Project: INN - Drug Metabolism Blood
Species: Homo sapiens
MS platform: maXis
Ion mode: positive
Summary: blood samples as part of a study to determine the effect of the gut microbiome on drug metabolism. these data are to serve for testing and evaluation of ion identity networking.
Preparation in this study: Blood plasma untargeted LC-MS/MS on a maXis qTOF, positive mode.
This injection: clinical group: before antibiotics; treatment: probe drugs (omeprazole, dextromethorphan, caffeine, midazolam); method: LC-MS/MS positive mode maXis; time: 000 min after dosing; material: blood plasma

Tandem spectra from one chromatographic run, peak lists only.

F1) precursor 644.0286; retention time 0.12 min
strong (>30%): 626.8528 625.8784 604.6874 583.7773 557.8600 541.9886 533.8009 504.7996 463.7295 459.8644 429.0250 372.8443 322.1396

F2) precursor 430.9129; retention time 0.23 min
strong (>30%): 304.8904 234.8922 232.8993 226.9505 112.8939
medium (5-30%): 381.0329 304.7559 294.9786 283.0282 272.9174 249.0054 242.9191 236.8920 226.8908 224.8648 191.0866 191.0397 154.8836 106.9526 98.9180 96.9213 90.9743

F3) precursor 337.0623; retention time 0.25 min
strong (>30%): 337.0629
medium (5-30%): 279.0582 204.0251 203.0785 132.0034
weak (<5%): 280.0656 261.0428 247.0658 234.0558 233.0541 221.0890 219.0279 217.0584 217.0184 203.0460 187.0453 182.0419 178.0077 175.0476 160.0339 146.0215 138.0548

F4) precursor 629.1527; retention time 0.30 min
strong (>30%): 337.0633
medium (5-30%): 629.1522 338.0656 315.0815
weak (<5%): 339.0669 279.0562

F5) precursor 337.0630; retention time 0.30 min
strong (>30%): 337.0633
medium (5-30%): 279.0556 204.0271 203.0791
weak (<5%): 335.1852 293.0788 280.0538 278.0548 249.0825 247.0684 235.0689 233.0518 222.0351 221.0871 190.0178 189.0623 178.0101 175.0421 164.0238 160.0340 146.0257 132.0033

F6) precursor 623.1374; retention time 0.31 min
strong (>30%): 331.0522
medium (5-30%): 623.1392 540.0077 349.0579 333.0522 332.0542 287.0562
weak (<5%): 558.0139 475.9962 413.9768 393.9668 337.0648 331.9508 305.0643 225.0567

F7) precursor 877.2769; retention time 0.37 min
strong (>30%): 293.0994
medium (5-30%): 294.1022 160.0613
weak (<5%): 295.1036

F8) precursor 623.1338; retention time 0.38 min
strong (>30%): 623.1345 331.0483
medium (5-30%): 558.0134 540.0082 477.9943 415.9716 349.0606 332.0480 305.0664 289.9448 287.0564 269.9372 225.0580
weak (<5%): 475.9937 393.9700 335.0509 331.9530 311.9461 290.9269 285.9525 269.0467 229.9279

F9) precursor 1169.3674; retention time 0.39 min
strong (>30%): 293.0997
medium (5-30%): 585.1898 294.1031
weak (<5%): 877.2828 586.1951 160.0616

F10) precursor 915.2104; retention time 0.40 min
strong (>30%): 623.1373 331.0504
medium (5-30%): 625.1329 624.1379 349.0557 337.0640 333.0546 332.0551 293.1023
weak (<5%): 645.1179 629.1434 627.1312 626.1226 315.0802 287.0570 243.0652 160.0638

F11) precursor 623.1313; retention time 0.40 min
strong (>30%): 623.1299 540.0064 331.0482
medium (5-30%): 558.0206 541.0120 477.9852 455.9883 413.9775 349.0534 332.0497 305.0700 287.0554 269.0408
weak (<5%): 602.0170 539.9521 373.9772 331.9538 329.9572 289.9440 270.0583 261.0733 243.0661

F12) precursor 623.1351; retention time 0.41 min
strong (>30%): 623.1342 331.0484
medium (5-30%): 558.0117 540.0073 477.9957 393.9683 349.0575 332.0556 287.0519
weak (<5%): 475.9936 455.9904 415.9770 333.0446 332.9359 331.9520 305.0655 293.0944 274.9340 269.0443 227.9355 225.0548 207.0505

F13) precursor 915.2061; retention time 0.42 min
strong (>30%): 623.1360 331.0493
medium (5-30%): 629.1551 625.1397 624.1366 349.0539 337.0622 332.0538 315.0839
weak (<5%): 661.1009 333.0500 293.0985 288.0666 269.0468 225.0564

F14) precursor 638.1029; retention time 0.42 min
strong (>30%): 293.1001 160.0610
medium (5-30%): 349.0163 346.0208 326.1187 317.0763 295.1133 294.1011 292.2225
weak (<5%): 635.0845 344.1300 293.0292

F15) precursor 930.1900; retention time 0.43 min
strong (>30%): 293.0996
medium (5-30%): 667.0916 639.1047 638.1003 315.0817 294.1058 160.0633
weak (<5%): 673.1123 672.0659 640.1144 636.1369 353.0268 349.0280 348.9763 331.0555 247.0924

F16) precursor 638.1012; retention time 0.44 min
strong (>30%): 293.0988
medium (5-30%): 315.0861 294.0995 276.1438 160.0603 132.0645
weak (<5%): 353.0252 350.0255 348.8374 347.0254 306.0235 269.9967 260.0290 247.0946 162.0654 161.8108 161.0627

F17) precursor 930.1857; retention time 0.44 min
strong (>30%): 293.1000
medium (5-30%): 667.1127 639.0997 638.1098 347.0182 315.0810 294.1001 160.0583
weak (<5%): 930.1840 676.0549 673.1273 645.1265 643.0931 641.0907 636.1406 633.0986 349.0073 331.0644 316.0802 295.1034 293.0537 274.3056

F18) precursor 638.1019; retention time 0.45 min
strong (>30%): 293.0992 160.0616
medium (5-30%): 294.1057 293.0619 132.0628
weak (<5%): 568.9024 353.0544 349.0188 347.0274 347.0021 345.0283 315.0841 295.0923 289.9986 249.1130 247.0925 200.0241

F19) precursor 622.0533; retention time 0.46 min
strong (>30%): 331.0475
medium (5-30%): 558.0257 540.0038 477.9795 475.9971 393.9723 349.0579 332.0505 287.0556 269.0432 244.0698 225.0544
weak (<5%): 541.0135 455.9805 351.9412 335.0506 331.9568 305.0724 245.9397

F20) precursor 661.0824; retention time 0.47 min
strong (>30%): 661.0780 315.0840
medium (5-30%): 461.8795 368.9997 349.0625 316.0857
weak (<5%): 622.0396 546.0515 541.0831 528.0380 444.0784 388.0164 316.1637 165.0198

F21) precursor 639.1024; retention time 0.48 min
strong (>30%): 293.1000
medium (5-30%): 295.1128 294.1048 247.0989 160.0609
weak (<5%): 555.0309 348.0137 347.0153 316.0888 293.1613 292.9351 161.0638 132.0659

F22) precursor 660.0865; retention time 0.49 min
strong (>30%): 315.0825
medium (5-30%): 599.0945 562.0831 559.1069 530.0456 529.0596 528.0468 482.0336 366.9774 325.0139 317.0888 317.0535 316.0858 257.0511 224.9888 104.0937
weak (<5%): 484.0521 429.9664 386.7508 368.9902 368.0114 204.0956

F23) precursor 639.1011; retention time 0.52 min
strong (>30%): 293.1007
medium (5-30%): 599.9824 547.9940 515.5299 346.0320 295.1086 294.1040 294.0687 160.0828 160.0603
weak (<5%): 456.0807 350.0282 347.0465 346.3406 292.9275 187.0535 132.0642

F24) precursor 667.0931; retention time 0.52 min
strong (>30%): 622.0308
medium (5-30%): 667.1025 647.0887 623.0370 621.9578 558.0259 539.8965 502.0061 454.9566 425.3700 389.9875 384.8791 375.0162 316.0840 315.0912 309.9526 293.1059 269.0432 160.0609
weak (<5%): 535.0419 376.0162

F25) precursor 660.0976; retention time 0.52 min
strong (>30%): 315.0795
medium (5-30%): 657.2302 546.0423 528.0267 488.0375 369.0029 326.9821 325.0049 316.0869
weak (<5%): 658.0778 649.2184 618.0607 610.9918 544.0926 372.2571 362.0200 359.0397 318.1293 317.1077 315.9182 315.0007 264.9879

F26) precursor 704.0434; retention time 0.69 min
strong (>30%): 644.0107
medium (5-30%): 646.0098 645.0196 632.4515 623.2301 602.0032 516.9698 512.8723 463.9825 413.9607 390.9683 339.0745 324.9941

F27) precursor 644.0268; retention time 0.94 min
strong (>30%): 632.7238 580.3165 565.8572 506.9580 472.7607 440.8554 410.8609 295.8322 175.0386

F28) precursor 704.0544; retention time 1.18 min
strong (>30%): 645.0165 644.0094
medium (5-30%): 653.9136 646.0383 643.9492 643.8763 628.9582 621.8195 612.8217 579.8291 540.9789 530.8368 521.8702 459.7892 175.0403
weak (<5%): 576.7891

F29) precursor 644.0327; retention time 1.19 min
strong (>30%): 594.9774 562.8166 557.9127 544.7454 524.8232 514.9767 216.9264 90.9803

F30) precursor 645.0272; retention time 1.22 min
strong (>30%): 634.1243 611.6904 590.8181 426.8383

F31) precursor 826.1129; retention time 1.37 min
strong (>30%): 622.0277 205.0978
medium (5-30%): 807.8110 751.6484 734.7807 725.8165 709.8959 704.9969 678.7586 644.0162 624.0225 621.9666 566.6721 403.0070 250.0674 249.0645 206.1015 203.0573 188.0672 159.0930 158.9700 130.0648

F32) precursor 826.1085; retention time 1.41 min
strong (>30%): 622.0267 205.0955
medium (5-30%): 816.0590 754.1743 727.8762 725.3674 714.8968 711.9866 647.3748 644.0167 639.0370 626.8006 624.0443 623.0223 603.0520 601.9080 578.8334 449.9030 329.9658 249.0676 206.1021 188.0715

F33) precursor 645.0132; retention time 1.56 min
strong (>30%): 645.0198
medium (5-30%): 622.9716 604.7375 601.8205 588.9979 543.8687 541.8467 535.8989 525.4344 499.9749 462.7736 422.9878 338.7961

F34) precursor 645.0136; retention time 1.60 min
strong (>30%): 645.0146
medium (5-30%): 643.0406 641.5828 634.1620 546.8432 528.9023 510.8617 508.8226 452.8819 446.9613 445.7730

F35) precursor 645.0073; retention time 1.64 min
strong (>30%): 645.0113 582.0273 560.8013 548.7875 433.8010 220.9384
medium (5-30%): 584.8217 372.9692 333.8761

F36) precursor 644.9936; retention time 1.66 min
strong (>30%): 597.8060 575.0171 552.8539 550.7390 504.8517 495.8445 397.0297 385.0464 296.8965

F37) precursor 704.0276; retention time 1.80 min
strong (>30%): 644.0069
medium (5-30%): 645.0130 638.7779 626.7606 613.8305 501.9047 460.0029 318.8850 148.9541
weak (<5%): 647.1888 643.9365 642.9072 630.2242 565.9362 506.8144

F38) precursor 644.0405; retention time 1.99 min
strong (>30%): 610.9958 573.0004 521.9436 460.8122 457.0299 452.7635 442.8291 226.9584 135.0020

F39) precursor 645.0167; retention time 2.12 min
strong (>30%): 645.0164 606.9006 600.8647 598.9521 596.8637 557.8063 552.6901 551.8248 520.8065 386.8940 356.9084 355.7751 328.8454 292.9662 158.9740

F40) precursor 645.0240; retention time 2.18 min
strong (>30%): 642.0715 575.7969 556.8655 552.7764 536.9166 483.8590 397.8978 344.8341 282.9214 274.0958 270.0227 175.0363

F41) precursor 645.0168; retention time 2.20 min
strong (>30%): 645.0074
medium (5-30%): 628.9067 628.1544 578.4517 565.2739 553.9366 527.9539 507.0302 503.8544 500.9070 494.8710 456.1278 431.8130 416.9105 291.8602 229.9549

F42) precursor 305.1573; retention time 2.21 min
strong (>30%): 305.1575
medium (5-30%): 263.0502 220.8212 188.0392 181.0320 100.9891

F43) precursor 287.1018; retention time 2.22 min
strong (>30%): 287.1052
medium (5-30%): 270.0772 265.0821 262.9284 236.9274 175.0301 169.0540 151.0476 123.0583
weak (<5%): 259.1013 155.0747

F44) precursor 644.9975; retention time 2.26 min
strong (>30%): 645.0031 640.3294 585.8094 562.8055 458.7438 442.7719 434.0261 414.9914 348.9705 310.0867 204.1012 120.0866

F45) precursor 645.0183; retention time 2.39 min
strong (>30%): 645.0256 639.7087 602.0184 579.4362 576.1375 542.8750 537.9285 470.8353 447.9253 445.8474 373.1312
medium (5-30%): 612.7839 288.9196

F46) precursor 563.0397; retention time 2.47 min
strong (>30%): 293.0146
medium (5-30%): 512.5790 504.7903 486.9397 482.9807 478.9190 474.9537 434.9647 404.8615 388.0326 383.9889 311.0352 297.0206 294.0159 292.9780 271.0387 257.9358 211.1521 157.8144 156.0211
weak (<5%): 410.9936

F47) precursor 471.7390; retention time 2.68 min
strong (>30%): 453.1935 450.0244 435.3317 422.1945 414.8837 397.6772 397.1852 370.9938 367.1420 345.2621 306.1409 246.1856 211.1438 207.0259 159.0931 141.0651 140.0702 138.0667 135.0037 132.1023 86.0983 86.0833

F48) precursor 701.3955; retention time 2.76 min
strong (>30%): 644.0081
medium (5-30%): 701.3962 698.4369 660.8187 644.9855 580.7039 572.3192 570.7318 558.9017 553.7616 541.8052 537.8987 530.6985 514.9564 496.2199 438.9316 291.0568
weak (<5%): 538.4580 332.8618

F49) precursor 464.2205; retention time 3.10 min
strong (>30%): 464.2185
medium (5-30%): 332.1756 297.1271 288.1608 253.2037 203.0698
weak (<5%): 405.1965 386.9602 363.1113 361.2019 333.1712 326.1219 315.8021 304.8302 302.1377 299.1332 298.1340 269.1247 268.9577 225.1457 211.0808 149.1318

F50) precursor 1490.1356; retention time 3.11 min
strong (>30%): 1487.7990 1480.3225 366.1400 274.0905 204.0868 186.0783 138.0549
medium (5-30%): 1485.6185 1485.2986 1484.6750 1483.4010 1481.0859 1480.6615 1480.5715 1479.6787 1478.2225 1472.6573 1468.9745 1446.0399 1339.7637 197.0470 144.0646

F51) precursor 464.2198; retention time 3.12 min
strong (>30%): 464.2189
medium (5-30%): 443.1492 438.2207 402.9547 386.8770 378.1886 367.1745 351.0854 345.2240 319.0367 313.0341 303.1788 298.1230 297.1272 288.1638 278.8986 245.1425 227.1136 223.0345 211.1525 175.9458 173.1126

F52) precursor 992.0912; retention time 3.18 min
strong (>30%): 915.5476 204.0875 186.0791
medium (5-30%): 989.2249 987.9382 987.7027 987.3705 980.4117 979.5964 978.5591 751.5873 734.1385 292.1019 242.1181 226.1567 219.1485 201.1212 185.0964 168.0634 138.0593 136.0774 91.0540

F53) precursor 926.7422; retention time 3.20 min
strong (>30%): 925.0645 923.0388 919.2457 918.1749 917.9811 915.9175 880.2479 862.7047 857.4443 835.2983 743.3500 690.3842 687.3694 406.1633 373.2057 316.1706 217.1354 204.0910 173.0960 136.0773 130.0634 129.1038

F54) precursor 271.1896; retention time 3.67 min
strong (>30%): 271.1894
weak (<5%): 257.2701 256.2641 256.2260 256.1257 255.1549 253.1956 244.1107 227.1847 209.0321 207.0870 201.0098 195.0745 191.1715 189.1312 159.1638 121.1034 106.0803 102.0889 93.0687 82.0774 80.9442

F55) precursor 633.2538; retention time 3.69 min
strong (>30%): 633.2569
medium (5-30%): 429.1612 427.1470 300.1413 299.1399
weak (<5%): 593.1595 538.4345 471.2682 456.3136 428.1405 375.1249 347.1258 326.1176 317.1159 315.1288 299.0998 286.1519 255.1148 254.1218 240.1250 224.1151 215.0676

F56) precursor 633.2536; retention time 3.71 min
strong (>30%): 633.2576 299.1412
medium (5-30%): 532.4528 518.1194 489.0074 473.0746 459.3475 380.0360 373.9847 301.1252 300.1458 288.1628 286.1298 284.1108 275.1068 273.0851 243.1156 241.1247 236.8686 231.1138 213.0546 135.0056

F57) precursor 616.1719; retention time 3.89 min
strong (>30%): 616.1725
medium (5-30%): 598.8106 558.1600 557.1689 557.1415 554.6096 551.8727 539.9914 499.1502 498.1502 487.1733 480.1884 475.9862 466.9930 463.5606 356.2392 309.7884 287.1066 252.9299 247.9004 229.9233 80.9447

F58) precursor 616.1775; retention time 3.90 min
strong (>30%): 616.1782
medium (5-30%): 614.1766 599.2624 558.1646 557.1633 498.1567 300.1359
weak (<5%): 607.9400 583.2589 499.1369 481.2262 470.9698 467.0713 462.2116 438.1440 437.8148 436.9822 415.4214 414.4004 399.8141 299.1431 173.0719

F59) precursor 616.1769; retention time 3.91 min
strong (>30%): 616.1779
medium (5-30%): 558.1639 557.1638 498.1487
weak (<5%): 614.1866 598.1772 586.7853 559.1909 559.1646 539.1481 508.6049 495.1999 481.2031 475.3059 473.3200 406.8868 397.2360 393.9688 331.9571 320.8029 265.9512 167.9999

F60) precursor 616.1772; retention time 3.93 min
strong (>30%): 616.1792
medium (5-30%): 614.1802 558.1747 557.1659 498.1553
weak (<5%): 599.2625 595.1512 559.1628 539.9905 520.4077 513.1894 499.1674 496.1482 486.7433 456.9698 452.8365 443.9768 374.7801 306.0063 299.1436 243.9474 201.9763

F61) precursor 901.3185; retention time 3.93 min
strong (>30%): 617.1835 616.1795
medium (5-30%): 901.3208 885.4985 865.9785 834.9613 802.4243 795.4536 775.4376 750.9005 618.1801 614.1591 588.7236 533.6569 508.5164 483.9226 409.8826 387.7797 204.0890 185.1648 136.0792 84.0466

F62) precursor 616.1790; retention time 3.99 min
strong (>30%): 616.1778
medium (5-30%): 614.1682 558.1600 557.1635
weak (<5%): 582.2408 572.1501 560.8989 556.7871 535.6431 508.3369 500.8121 499.1512 498.1480 478.1402 456.9548 433.8686 350.0445 345.1494 299.1456 267.9586 243.9847 126.1159

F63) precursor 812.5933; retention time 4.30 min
strong (>30%): 184.0734
medium (5-30%): 808.5898 797.4343 770.4742 764.0607 711.0546 698.6314 621.1090 616.9945 538.7433 517.9836 438.2924 427.3561 399.3044 378.2467 200.1357 185.1668 185.1234 185.0437 159.1095 129.1023 120.0873
